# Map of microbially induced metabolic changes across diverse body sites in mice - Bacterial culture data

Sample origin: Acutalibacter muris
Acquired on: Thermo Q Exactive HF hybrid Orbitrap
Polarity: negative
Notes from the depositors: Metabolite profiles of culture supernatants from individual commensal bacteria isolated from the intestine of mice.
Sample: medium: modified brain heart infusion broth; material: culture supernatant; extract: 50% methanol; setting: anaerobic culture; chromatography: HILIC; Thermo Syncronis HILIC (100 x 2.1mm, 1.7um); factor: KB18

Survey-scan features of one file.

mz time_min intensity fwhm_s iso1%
315.166 8.05 3.2e4 5 -
342.140 8.05 3.0e4 3 -
344.142 8.05 1.9e4 4 -
408.080 8.05 1.6e4 20 -
273.051 8.05 1.5e4 3 -
393.186 8.05 1.5e4 7 -
72.009 8.05 1.5e4 4 -
286.077 8.05 1.5e4 18 -
142.981 8.05 1.4e4 18 -
331.140 8.05 1.2e4 3 -
260.126 8.05 1.0e4 5 -
718.373 8.06 3.1e4 4 35
652.392 8.06 2.8e4 4 -
290.087 8.06 2.6e4 9 15
341.181 8.06 2.0e4 13 -
484.275 8.06 2.0e4 7 21
476.150 8.06 1.2e4 4 -
292.129 8.07 1.0e5 2 -
331.106 8.07 9.0e4 4 -
278.113 8.07 5.5e4 3 -
472.239 8.07 5.4e4 3 -
548.245 8.07 4.1e4 3 -
544.242 8.07 2.9e4 8 -
265.093 8.07 2.3e4 3 -
427.218 8.07 1.8e4 5 -
218.115 8.07 1.5e4 5 -
401.202 8.07 1.3e4 10 -
655.328 8.07 1.1e4 3 -
440.249 8.08 8.2e4 3 18
262.085 8.08 6.0e4 3 -
227.103 8.08 3.8e4 4 -
303.062 8.08 2.0e4 2 -
293.161 8.08 1.9e4 3 -
350.134 8.08 1.3e4 3 -
672.334 8.08 1.3e4 15 39
208.082 8.08 1.3e4 5 -
250.093 8.10 8.8e4 8 10
439.218 8.10 2.7e4 5 -
360.176 8.10 2.2e4 3 -
253.079 8.10 2.1e4 2 -
